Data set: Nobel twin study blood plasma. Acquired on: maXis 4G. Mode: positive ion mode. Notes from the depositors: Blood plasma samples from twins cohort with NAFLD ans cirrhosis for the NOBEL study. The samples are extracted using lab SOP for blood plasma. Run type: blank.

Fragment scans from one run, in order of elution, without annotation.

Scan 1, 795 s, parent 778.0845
	86.0970/5.5
	124.9997/10.7
	146.9812/7.9
	184.0734/100.0
	185.0803/7.3
	387.2859/4.3
	693.9928/26.0
	695.0046/4.6
	737.0496/4.7
	774.6083/3.2

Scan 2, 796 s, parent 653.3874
	109.0667/2.4
	189.0097/2.4
	210.1564/2.7
	279.1237/3.1
	295.1524/2.4
	353.1553/2.4
	497.7353/2.6
	529.3015/2.5
	632.6401/2.4
	653.3871/100.0

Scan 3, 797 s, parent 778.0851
	86.0975/7.0
	124.9993/11.5
	184.0730/100.0
	185.0766/4.2
	693.9911/18.4

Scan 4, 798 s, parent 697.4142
	80.9481/5.2
	142.0248/3.5
	190.8975/6.4
	199.0574/5.3
	253.9025/4.3
	490.7117/3.7
	585.1401/4.6
	652.4115/5.4
	694.3506/4.1
	697.4108/100.0

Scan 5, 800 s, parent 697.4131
	128.0618/2.8
	169.0696/3.2
	181.0849/2.7
	183.0036/3.3
	237.1133/3.2
	271.1195/2.7
	355.0901/4.2
	369.3523/3.8
	695.5161/4.0
	697.4163/100.0

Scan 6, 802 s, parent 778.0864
	86.0968/5.8
	125.0006/10.9
	132.9995/4.8
	146.9816/3.2
	184.0732/100.0
	185.0756/3.2
	693.9908/32.7
	736.0415/8.2
	775.6082/4.3
	778.0840/3.5

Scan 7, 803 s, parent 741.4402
	86.0957/7.9
	184.0740/100.0
	237.1147/6.7
	239.0564/5.4
	239.1065/7.1
	465.2814/6.0
	509.2337/5.7
	550.7090/6.3
	599.5238/9.8
	741.4399/90.2

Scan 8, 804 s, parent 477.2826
	107.0483/3.9
	115.9659/4.0
	148.9294/4.4
	233.1174/4.4
	246.0222/5.6
	251.0410/10.1
	305.8737/4.4
	391.1433/4.1
	458.7180/4.4
	477.2831/100.0

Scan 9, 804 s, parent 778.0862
	86.0977/3.3
	125.0002/5.8
	146.9817/3.3
	184.0735/100.0
	185.0764/3.1
	597.4854/3.4
	693.9974/16.0
	695.0033/3.1
	736.0382/4.2
	737.0412/4.1

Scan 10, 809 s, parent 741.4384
	124.9999/6.4
	164.9094/5.6
	170.8204/4.8
	173.1197/6.0
	184.0731/100.0
	185.0741/6.4
	202.1293/4.6
	291.2366/5.4
	299.0751/4.8
	741.4443/88.6

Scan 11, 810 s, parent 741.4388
	86.0975/9.3
	179.0627/8.2
	182.0969/7.8
	184.0735/72.1
	225.0416/9.0
	227.0863/8.7
	299.0641/8.7
	431.7552/7.4
	603.5368/7.5
	741.4385/100.0

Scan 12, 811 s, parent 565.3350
	281.2981/11.4
	282.2779/31.8
	283.2841/8.0
	299.3060/6.2
	309.3236/4.1
	310.3156/33.1
	315.1390/3.2
	327.3426/9.0
	328.3472/3.1
	565.3357/100.0

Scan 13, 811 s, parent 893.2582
	149.0448/27.5
	167.0553/20.8
	225.0427/20.3
	266.9973/20.9
	281.0522/15.7
	299.0596/34.0
	355.0686/100.0
	359.0261/25.3
	371.0974/34.3
	445.1220/30.5

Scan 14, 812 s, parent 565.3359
	95.0851/4.4
	281.2936/13.8
	282.2793/63.8
	283.2820/22.3
	299.3046/8.4
	310.3106/68.0
	311.3122/15.4
	312.3157/4.4
	327.3402/8.0
	565.3342/100.0

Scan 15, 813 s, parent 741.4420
	149.0966/4.4
	184.0741/100.0
	190.9031/5.1
	223.0082/4.6
	267.0898/5.9
	339.2902/4.4
	359.1706/4.4
	385.0275/5.2
	433.2980/4.9
	741.4388/81.2

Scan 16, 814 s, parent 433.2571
	124.9988/12.6
	139.0756/10.3
	173.0535/12.1
	184.0743/12.9
	202.0000/11.9
	225.0653/10.6
	259.1163/10.3
	286.0975/11.1
	431.2887/16.0
	433.2553/100.0

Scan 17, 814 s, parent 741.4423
	125.0019/14.3
	155.0688/8.6
	184.0730/87.6
	193.0853/7.8
	282.2778/7.1
	287.1463/7.5
	299.0517/6.9
	308.3080/7.5
	603.5211/8.1
	741.4356/100.0

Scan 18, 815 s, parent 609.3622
	123.0430/2.1
	199.0597/2.4
	221.1204/2.3
	266.2828/5.5
	310.3119/2.5
	560.4147/2.3
	606.6170/11.0
	607.5477/2.3
	607.6243/6.9
	609.3625/100.0

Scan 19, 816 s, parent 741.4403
	123.0431/9.5
	124.9999/10.5
	149.0462/8.2
	179.0364/5.5
	184.0734/91.9
	295.1893/6.0
	467.0654/6.0
	603.5389/9.5
	669.3669/5.6
	741.4389/100.0

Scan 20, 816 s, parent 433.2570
	117.9586/11.0
	152.9845/11.3
	184.0751/17.7
	184.8904/11.3
	197.0410/13.4
	239.9882/10.8
	258.0915/10.8
	301.1642/11.6
	365.2002/13.4
	433.2567/100.0

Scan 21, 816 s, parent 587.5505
	80.9469/5.7
	83.0873/3.2
	90.9791/4.8
	123.0798/5.1
	184.0697/4.4
	331.3393/2.9
	331.9895/3.2
	448.2813/2.9
	578.2478/4.7
	587.5491/100.0

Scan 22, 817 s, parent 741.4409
	141.1626/6.1
	183.0674/6.2
	184.0750/67.3
	199.0392/6.7
	207.0918/6.0
	287.1136/6.5
	376.2109/6.4
	403.1945/7.4
	457.1570/5.7
	741.4492/100.0

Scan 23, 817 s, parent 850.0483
	184.0727/6.7
	225.9292/4.2
	227.9292/4.1
	245.9342/5.7
	246.9168/4.3
	319.9265/4.0
	675.9748/7.1
	808.0010/100.0
	809.0054/14.6
	850.0526/20.1

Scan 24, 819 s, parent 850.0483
	184.0748/15.9
	227.9315/5.0
	299.9291/4.0
	321.9290/4.3
	563.9790/5.0
	675.9785/5.0
	807.9330/6.8
	808.0022/100.0
	809.0062/11.3
	850.0446/13.2

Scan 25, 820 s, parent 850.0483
	184.0756/5.4
	247.9312/6.5
	320.9169/6.3
	388.9953/4.5
	543.9641/5.9
	675.9859/7.1
	807.8754/5.5
	808.0034/100.0
	809.0103/19.8
	850.0490/26.0

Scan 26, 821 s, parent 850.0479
	184.0739/16.3
	230.9274/4.3
	245.9321/6.8
	246.9211/5.2
	299.9305/10.6
	563.9705/4.5
	675.9833/5.3
	807.9980/100.0
	809.0048/14.8
	850.0566/8.0

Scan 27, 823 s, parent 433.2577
	113.0180/6.9
	113.1307/8.6
	140.9874/9.7
	148.0469/7.2
	193.0826/7.2
	232.0850/7.2
	384.8408/7.0
	431.2476/9.0
	431.2932/9.3
	433.2568/100.0

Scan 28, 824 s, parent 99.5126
	75.9471/4.1
	78.9987/10.4
	88.0044/72.7
	89.0018/20.3
	97.0109/100.0
	98.0084/30.0

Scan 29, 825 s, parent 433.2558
	104.1063/7.2
	124.9958/6.4
	169.1975/7.5
	184.0739/7.2
	189.1673/7.5
	190.9094/6.5
	244.9085/6.7
	276.0327/6.4
	404.2760/7.5
	433.2567/100.0

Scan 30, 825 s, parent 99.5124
	78.9988/5.1
	88.0050/52.2
	89.0017/17.4
	97.0100/100.0
	98.0077/35.8

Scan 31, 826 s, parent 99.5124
	78.9853/4.3
	78.9987/11.1
	79.9970/9.4
	88.0044/83.9
	89.0033/20.6
	92.9505/3.7
	97.0099/100.0
	97.9565/6.9
	98.0007/4.4

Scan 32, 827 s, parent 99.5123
	78.9997/9.3
	79.9973/6.7
	88.0052/44.0
	88.0270/5.8
	89.0014/11.0
	92.9479/4.9
	97.0091/100.0
	98.0064/31.8

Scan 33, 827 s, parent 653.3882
	164.1132/2.1
	190.9017/2.4
	195.0968/2.6
	195.1431/3.8
	264.2698/14.3
	285.9534/2.4
	581.2683/2.4
	632.6309/5.1
	651.8098/2.3
	653.3874/100.0

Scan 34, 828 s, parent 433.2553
	157.0840/8.0
	184.0760/12.0
	184.1089/8.2
	208.0249/8.2
	214.1731/9.1
	331.0633/8.5
	342.1504/10.6
	348.1846/8.5
	392.1624/9.9
	433.2538/100.0

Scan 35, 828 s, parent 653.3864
	137.9792/1.8
	190.8997/1.9
	264.2692/12.7
	311.3194/2.3
	609.4297/1.9
	632.6311/5.5
	633.6349/5.2
	650.6464/1.8
	651.4471/2.2
	653.3898/100.0

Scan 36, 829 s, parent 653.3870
	216.0622/3.3
	264.2697/14.4
	265.2748/5.6
	282.2780/4.4
	283.2877/2.6
	414.2858/2.5
	478.3169/2.7
	632.6345/9.7
	633.6367/9.4
	653.3859/100.0

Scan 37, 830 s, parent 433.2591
	124.0887/7.1
	136.0876/6.8
	170.0067/6.9
	172.0011/6.8
	184.0712/16.0
	301.9452/7.6
	374.1951/6.6
	382.0391/6.6
	431.2022/6.9
	433.2565/100.0

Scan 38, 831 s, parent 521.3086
	147.0667/3.0
	148.0057/2.7
	155.0336/3.0
	190.9010/4.3
	225.0445/4.9
	239.0940/2.8
	260.1000/3.1
	299.0583/5.8
	355.1779/2.9
	521.3106/100.0

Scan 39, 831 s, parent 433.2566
	147.0679/6.4
	153.0697/6.7
	176.9909/9.9
	181.0860/6.4
	216.0245/7.7
	265.1805/7.2
	279.8903/6.3
	294.1185/7.2
	388.7860/6.6
	433.2559/100.0

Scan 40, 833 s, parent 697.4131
	185.8851/2.3
	190.9027/10.3
	193.0744/2.4
	228.8843/2.4
	447.2084/3.0
	490.6825/2.5
	645.3538/2.4
	651.4149/2.8
	695.5173/2.8
	697.4132/100.0

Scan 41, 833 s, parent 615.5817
	266.2850/21.8
	281.1378/15.0
	295.0875/12.6
	323.1456/12.9
	333.0628/12.6
	338.7641/13.5
	441.7654/14.1
	449.1970/14.1
	532.9114/14.4
	615.5876/100.0

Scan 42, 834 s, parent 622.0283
	289.9441/3.2
	331.9541/5.9
	393.9709/3.1
	455.9682/3.0
	477.9876/6.2
	540.0093/10.1
	558.0107/4.5
	619.4024/4.1
	620.4136/3.3
	622.0297/100.0

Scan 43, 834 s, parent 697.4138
	155.0305/3.9
	182.0930/3.1
	190.9019/7.1
	313.2831/3.4
	359.1670/6.7
	379.2564/3.3
	645.3265/3.7
	647.3918/3.6
	658.6497/3.4
	697.4122/100.0

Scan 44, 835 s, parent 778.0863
	146.9836/14.3
	184.0728/100.0
	318.9328/8.1
	693.9224/7.5
	693.9905/90.8
	694.9941/20.5
	722.4946/9.6
	736.0424/22.3
	774.6179/8.1
	778.0933/12.5

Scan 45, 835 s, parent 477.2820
	87.0463/2.9
	107.0864/3.3
	113.0609/3.1
	144.9115/4.0
	190.9101/4.9
	213.9210/3.0
	287.1638/3.1
	367.1788/3.8
	419.2413/4.2
	477.2850/100.0

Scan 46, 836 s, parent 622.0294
	190.9035/4.8
	191.9006/3.1
	289.9425/3.7
	399.1293/5.7
	455.2014/5.0
	540.0159/3.6
	558.0203/4.5
	619.4030/3.8
	620.4009/3.2
	622.0294/100.0

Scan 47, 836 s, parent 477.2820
	167.0303/3.8
	181.0817/4.2
	248.8844/3.7
	278.8177/4.1
	311.1898/3.6
	345.1501/4.2
	407.2095/4.2
	416.2799/3.8
	417.8009/3.5
	477.2809/100.0

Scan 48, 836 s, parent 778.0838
	124.9964/13.1
	146.9813/14.1
	184.0732/100.0
	246.9200/5.6
	317.9288/5.5
	387.2835/5.5
	693.9930/48.9
	694.9869/10.1
	736.0413/26.6
	774.5868/6.5

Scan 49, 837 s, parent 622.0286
	190.9007/5.5
	245.9342/4.4
	290.9266/4.3
	455.1963/6.1
	477.9959/4.5
	540.0063/10.3
	567.3166/4.5
	619.4011/6.0
	620.4142/4.2
	622.0300/100.0

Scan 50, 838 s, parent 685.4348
	109.1026/9.3
	111.0516/12.1
	137.0077/10.3
	184.0798/10.8
	185.0614/9.3
	253.0405/10.6
	311.1457/9.3
	407.2924/9.5
	491.8208/11.1
	685.4409/100.0

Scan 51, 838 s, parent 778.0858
	86.0932/3.4
	124.9995/13.6
	146.9816/10.6
	184.0729/100.0
	185.0762/4.5
	297.9276/3.3
	597.4889/8.8
	693.9933/44.2
	736.0367/24.4

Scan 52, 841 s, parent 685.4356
	138.0687/8.5
	180.8767/10.6
	190.9000/12.4
	194.0112/10.4
	369.3576/10.4
	370.3483/17.6
	467.0765/14.7
	490.9795/8.6
	625.4155/10.3
	685.4409/100.0

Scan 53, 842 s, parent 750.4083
	184.0742/74.0
	185.0768/14.4
	693.3488/10.4
	694.3420/12.5
	709.3846/100.0
	710.3787/36.9
	711.3802/50.2
	712.3820/15.9
	746.6118/13.5
	747.6105/17.2

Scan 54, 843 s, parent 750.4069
	184.0731/100.0
	361.2679/10.1
	693.3459/9.9
	709.3811/99.1
	710.3733/40.4
	711.3836/52.0
	712.3759/21.4
	746.5710/10.9
	747.5601/18.1
	747.6166/23.6

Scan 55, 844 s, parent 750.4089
	184.0736/100.0
	185.0760/12.5
	693.3490/28.3
	709.3782/89.4
	710.3869/58.7
	711.3815/59.2
	712.3850/12.6
	713.3915/16.1
	746.5746/13.1
	747.5751/12.0

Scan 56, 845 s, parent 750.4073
	184.0760/71.3
	331.1494/12.3
	693.3636/11.7
	694.3472/8.5
	696.3460/12.7
	709.3806/100.0
	710.3881/35.3
	711.3780/40.4
	712.3801/16.8
	747.6299/13.5

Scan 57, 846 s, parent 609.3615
	119.9534/2.9
	183.0623/2.5
	266.2880/3.0
	271.1168/3.8
	274.9634/2.9
	277.2253/2.7
	285.0091/2.9
	607.2336/2.4
	607.2971/2.7
	609.3605/100.0

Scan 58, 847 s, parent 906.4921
	165.0486/16.4
	213.1124/16.4
	246.9071/15.1
	283.0217/14.2
	305.9794/100.0
	306.9764/18.3
	321.1315/18.3
	478.3385/18.6
	524.9733/13.6
	906.5045/43.2

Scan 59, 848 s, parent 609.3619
	123.1182/2.7
	181.0805/2.2
	267.2924/2.3
	270.7817/2.5
	271.1165/5.7
	290.8301/3.0
	359.1685/2.9
	423.3276/2.3
	607.2956/2.4
	609.3617/100.0

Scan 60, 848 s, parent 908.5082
	89.0579/12.9
	104.1095/16.0
	167.0670/12.1
	184.0753/24.7
	235.1349/16.6
	283.0199/17.4
	305.9824/100.0
	306.9830/23.9
	906.4958/36.5
	908.5129/53.4

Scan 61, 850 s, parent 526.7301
	179.0666/29.6
	190.9047/100.0
	191.9014/67.4
	209.9118/18.0
	232.2219/17.6
	262.9984/18.5
	269.2682/19.7
	339.1777/21.0
	452.2363/19.3
	524.3073/22.7

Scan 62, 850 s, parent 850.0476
	175.9884/4.1
	184.0735/4.4
	236.9579/4.2
	245.9373/12.2
	411.9395/4.1
	675.9744/10.9
	808.0007/100.0
	809.0042/11.4
	809.9906/4.0
	850.0546/9.3

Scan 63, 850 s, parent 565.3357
	263.1272/2.4
	282.2780/11.1
	300.3134/2.1
	309.3320/4.2
	310.3126/15.2
	311.3256/4.3
	339.1866/2.1
	395.1653/2.1
	563.3122/2.4
	565.3370/100.0

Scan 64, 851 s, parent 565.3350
	95.0846/1.6
	209.0774/2.1
	282.2787/11.5
	283.2794/2.7
	302.1331/1.7
	310.3080/8.3
	311.3172/3.2
	453.2293/2.5
	545.4884/1.6
	565.3366/100.0

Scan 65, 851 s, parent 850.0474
	134.9944/4.5
	184.0709/4.1
	247.9295/5.2
	319.9325/4.3
	431.9432/4.3
	676.0067/3.9
	676.9777/4.5
	807.9979/100.0
	809.0016/10.2
	850.0439/11.2

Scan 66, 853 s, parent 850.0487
	184.0758/4.1
	227.9281/5.6
	236.9607/4.9
	246.9188/3.9
	337.9463/3.7
	675.9776/6.3
	807.9022/4.8
	807.9988/100.0
	809.0029/11.2
	850.0471/15.8

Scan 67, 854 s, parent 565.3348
	123.0412/3.1
	281.2993/5.2
	282.2792/21.2
	283.2797/2.5
	299.3032/3.2
	310.3112/10.4
	311.3143/8.1
	327.3398/4.8
	409.9793/2.6
	565.3344/100.0

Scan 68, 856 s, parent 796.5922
	181.0850/3.4
	184.0740/100.0
	185.0746/5.6
	186.0792/5.2
	190.8932/4.8
	205.0836/4.7
	371.0919/3.7
	792.5732/4.5
	793.5819/5.9
	796.5963/21.9

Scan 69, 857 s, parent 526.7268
	80.9459/16.5
	150.9517/14.3
	188.9078/14.0
	190.9018/100.0
	274.9593/14.3
	284.1331/12.7
	288.1176/19.0
	311.1429/12.1
	333.8328/12.7
	495.4082/14.3

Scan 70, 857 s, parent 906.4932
	128.0648/13.3
	200.9978/12.7
	206.0561/14.0
	217.1070/13.0
	247.1173/13.0
	283.0206/25.7
	288.9762/14.9
	305.9794/100.0
	307.9851/14.3
	906.5042/23.4

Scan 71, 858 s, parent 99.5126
	79.0000/8.2
	88.0040/100.0
	89.0023/23.0
	97.0095/75.5
	97.1312/7.6
	98.0058/43.2

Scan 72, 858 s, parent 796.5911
	86.0954/3.1
	124.9966/4.9
	184.0743/100.0
	185.0719/7.6
	186.0798/5.7
	496.9269/3.3

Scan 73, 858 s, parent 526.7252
	83.0290/17.7
	138.0510/15.8
	169.0130/16.3
	172.8642/21.7
	179.1076/18.1
	190.9046/100.0
	211.0951/22.2
	263.1645/21.3
	337.2072/20.8
	524.2713/23.5

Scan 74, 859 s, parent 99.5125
	78.9996/27.9
	84.0027/11.2
	88.0041/75.6
	88.9783/10.9
	97.0093/100.0
	98.0069/65.4

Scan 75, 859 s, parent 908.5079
	283.0183/13.1
	305.9813/100.0
	306.9873/10.6
	637.4856/11.1
	669.1617/12.4
	680.6140/10.0
	741.3827/12.6
	743.4583/10.6
	906.4949/45.0
	908.5138/24.6

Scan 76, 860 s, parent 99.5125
	76.9343/6.5
	78.9984/7.3
	79.9966/21.0
	88.0046/90.7
	89.0029/10.2
	93.0010/12.3
	96.0127/4.7
	97.0094/100.0
	98.0058/10.2

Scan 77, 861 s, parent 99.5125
	76.9335/5.1
	78.9999/16.2
	88.0040/54.7
	89.0093/5.3
	97.0099/100.0
	98.0052/20.0

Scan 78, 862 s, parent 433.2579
	80.9496/15.3
	86.0994/14.6
	90.9769/17.1
	97.0634/14.3
	99.0439/15.9
	183.0720/21.2
	265.0275/17.4
	321.2385/15.0
	431.2252/29.3
	433.2541/100.0

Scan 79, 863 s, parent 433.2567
	82.9503/9.0
	109.1023/10.4
	135.1134/9.7
	137.0525/8.7
	138.0308/9.7
	184.0773/18.9
	211.0960/10.6
	349.2909/8.7
	431.2257/9.4
	433.2569/100.0

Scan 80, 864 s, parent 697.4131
	188.1043/4.0
	190.8984/2.8
	209.2017/3.3
	253.1006/2.8
	271.1379/3.3
	375.1621/5.3
	407.7656/3.5
	445.1253/5.0
	624.6703/3.8
	697.4140/100.0

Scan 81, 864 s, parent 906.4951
	149.0441/13.0
	283.0181/18.4
	305.9803/100.0
	340.9732/10.3
	343.1569/12.2
	375.2066/11.1
	741.4432/12.2
	807.0412/10.0
	822.5505/15.2
	906.4860/29.9

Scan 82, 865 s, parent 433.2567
	80.9480/15.1
	82.9443/9.3
	90.9752/12.4
	137.0214/9.1
	205.1181/8.3
	253.0671/7.6
	269.0086/7.3
	425.2949/8.6
	431.3853/8.1
	433.2588/100.0

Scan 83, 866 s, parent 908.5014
	104.1040/11.6
	107.0904/10.1
	135.9093/13.0
	305.9819/100.0
	306.9876/16.6
	342.3156/10.1
	430.6892/9.7
	741.4486/13.7
	906.4901/30.1
	908.5036/38.5

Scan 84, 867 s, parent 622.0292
	167.9375/4.3
	190.9066/7.3
	227.9298/7.3
	267.9410/5.8
	274.9336/6.3
	333.9483/4.8
	477.9867/10.8
	540.0065/8.5
	619.3937/4.9
	622.0322/100.0

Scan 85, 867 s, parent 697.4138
	123.0431/8.0
	155.0335/4.5
	170.0533/4.5
	190.9052/16.6
	271.1219/5.7
	359.1695/5.4
	360.1512/4.3
	403.1815/4.5
	533.2135/3.8
	697.4146/100.0

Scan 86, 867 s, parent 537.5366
	192.0794/13.6
	198.8578/16.1
	208.8922/18.8
	281.2968/46.5
	282.2813/93.9
	283.2806/24.4
	299.3114/22.2
	318.7888/21.6
	489.8057/15.5
	537.5295/100.0

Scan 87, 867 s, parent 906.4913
	104.1064/19.0
	115.0726/12.5
	124.0443/13.6
	146.9809/13.6
	186.8824/16.6
	206.0622/14.5
	305.9798/100.0
	307.9705/18.7
	437.2323/14.2
	550.7675/14.0

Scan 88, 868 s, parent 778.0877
	125.0012/5.5
	146.9823/9.6
	184.0735/100.0
	429.9478/5.4
	575.5042/6.4
	597.4929/6.3
	693.9866/48.7
	695.0011/9.2
	737.0346/6.2
	778.0943/9.1

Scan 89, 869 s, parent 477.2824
	80.9479/17.0
	82.9442/4.3
	123.0424/3.8
	138.9129/5.1
	155.0101/4.0
	198.0690/4.4
	306.8212/5.9
	475.2624/4.7
	475.3355/4.1
	477.2826/100.0

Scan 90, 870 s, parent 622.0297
	230.9287/5.7
	245.9422/10.8
	274.9308/11.5
	290.9283/5.6
	329.9569/7.0
	331.9609/5.8
	540.0136/8.6
	563.2708/5.2
	619.4308/5.1
	622.0279/100.0

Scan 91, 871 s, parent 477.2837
	80.9479/10.6
	82.9462/6.5
	109.0646/3.2
	140.9043/6.3
	193.0816/4.0
	216.0751/3.2
	306.8167/5.2
	360.2491/3.2
	475.2290/4.2
	477.2810/100.0

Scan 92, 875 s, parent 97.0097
	93.1963/100.0

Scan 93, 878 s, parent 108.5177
	89.0024/100.0
	97.0073/83.8

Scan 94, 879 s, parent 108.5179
	80.0497/85.7
	80.9395/97.6
	88.0027/100.0

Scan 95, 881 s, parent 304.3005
	85.0781/2.8
	90.9780/4.1
	91.0532/23.2
	106.0864/3.4
	212.2386/26.0
	220.8926/3.2
	284.3008/4.1
	297.8906/5.2
	302.3068/6.1
	304.3028/100.0

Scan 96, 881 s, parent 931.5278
	283.0280/14.7
	286.9415/6.7
	286.9894/100.0
	304.9758/7.1
	486.2155/7.8
	889.2512/8.3
	927.5456/12.3
	928.5671/6.6
	929.5491/6.8
	931.5223/82.0

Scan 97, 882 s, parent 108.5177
	79.0014/34.3
	79.9969/9.4
	84.9958/12.7
	88.0039/76.4
	93.9565/15.9
	96.0104/20.6
	97.0105/100.0
	98.0130/83.6
	105.0165/11.2
	106.0142/42.9

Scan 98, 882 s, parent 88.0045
	75.9876/8.8
	78.9993/20.6
	79.9964/16.0
	80.9399/7.0
	83.9958/8.4
	88.0039/100.0

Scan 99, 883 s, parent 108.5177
	75.9462/11.3
	87.0060/22.8
	88.0039/63.3
	89.0065/13.2
	92.9475/8.3
	93.9577/7.8
	97.0104/65.2
	98.0141/100.0
	106.0145/42.6
	107.0158/29.2

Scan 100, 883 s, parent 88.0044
	74.9963/4.4
	76.9182/3.1
	76.9338/5.2
	77.9989/2.5
	79.0031/7.0
	79.9971/5.0
	83.9996/9.8
	84.9941/4.1
	86.0063/10.1
	88.0040/100.0

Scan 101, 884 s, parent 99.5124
	78.9992/15.4
	88.0046/56.4
	89.0024/14.5
	97.0096/100.0
	98.0069/24.4

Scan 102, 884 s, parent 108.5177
	79.0019/9.4
	87.0042/42.8
	88.0033/34.0
	89.0046/11.8
	89.9489/4.7
	95.0116/3.6
	96.0090/15.9
	97.0104/32.9
	98.0135/100.0
	106.0149/25.2

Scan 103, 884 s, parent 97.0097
	79.0004/20.1
	82.9928/18.3
	85.0068/26.6
	87.0038/80.2
	88.0040/43.9
	88.9926/16.9
	95.0160/14.7
	97.0107/100.0

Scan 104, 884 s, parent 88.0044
	78.0005/22.2
	78.9988/31.2
	79.9959/27.4
	84.0028/30.5
	85.0081/10.6
	85.0243/8.7
	86.0082/11.1
	88.0050/100.0

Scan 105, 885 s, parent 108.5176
	77.9987/22.9
	84.9965/9.9
	87.0039/100.0
	88.0053/25.3
	95.0117/10.9
	96.0088/76.0
	97.0095/46.4
	98.0141/94.4
	100.0138/8.0
	106.0156/46.0

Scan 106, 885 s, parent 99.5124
	78.9991/14.6
	79.9966/4.4
	83.9969/4.5
	87.0046/5.9
	88.0046/68.6
	89.0027/15.1
	96.0091/3.7
	97.0097/100.0
	98.0075/24.4

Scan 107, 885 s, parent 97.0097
	77.9987/39.6
	84.0110/7.0
	87.0038/100.0
	87.0421/17.1
	88.0041/88.2
	95.0122/13.9
	97.0079/79.2

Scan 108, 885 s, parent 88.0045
	77.9429/11.2
	78.0013/18.7
	79.0005/14.5
	84.0033/20.1
	86.0054/20.1
	86.1022/23.4
	88.0059/100.0

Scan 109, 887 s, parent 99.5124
	78.9999/10.2
	79.9975/5.4
	83.9978/6.6
	87.0043/76.1
	88.0041/49.1
	88.0224/6.4
	89.0023/17.2
	96.0097/59.8
	97.0097/100.0
	98.0062/20.5

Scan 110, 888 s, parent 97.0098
	77.9988/31.9
	79.0000/5.3
	82.9988/10.1
	85.0047/12.6
	86.0065/7.7
	87.0041/100.0
	89.0112/7.7
	94.0128/12.0
	95.0024/5.8
	95.0098/7.1

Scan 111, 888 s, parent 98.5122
	77.9994/10.9
	78.9986/4.6
	82.9957/5.4
	87.0043/100.0
	88.0044/14.8
	95.0127/3.7
	96.0095/78.7
	97.0098/31.1

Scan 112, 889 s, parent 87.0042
	77.9988/19.3
	82.0009/16.7
	87.0052/100.0

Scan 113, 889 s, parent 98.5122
	77.9990/18.2
	82.9968/3.1
	87.0042/100.0
	88.0047/13.2
	88.0239/5.5
	96.0095/81.9
	97.0098/15.3

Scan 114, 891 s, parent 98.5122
	77.9986/15.2
	82.9967/3.5
	87.0042/100.0
	88.0045/8.5
	88.0239/4.3
	96.0093/89.8
	97.0100/14.7

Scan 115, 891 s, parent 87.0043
	76.9990/31.8
	77.9974/34.1
	87.0041/100.0

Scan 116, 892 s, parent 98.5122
	77.9990/17.7
	82.9972/4.5
	86.0057/5.0
	87.0043/100.0
	88.0049/5.7
	96.0097/76.0
	97.0100/9.5

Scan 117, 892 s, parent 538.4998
	395.4787/8.7
	453.9467/9.0
	454.2585/8.7
	454.9377/10.0
	466.7561/10.0
	498.4939/43.0
	498.6911/9.1
	498.9914/9.3
	507.4986/100.0
	518.9922/8.5

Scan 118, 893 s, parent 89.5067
	77.9990/15.3
	86.0072/3.6
	87.0042/100.0
	88.0038/3.5
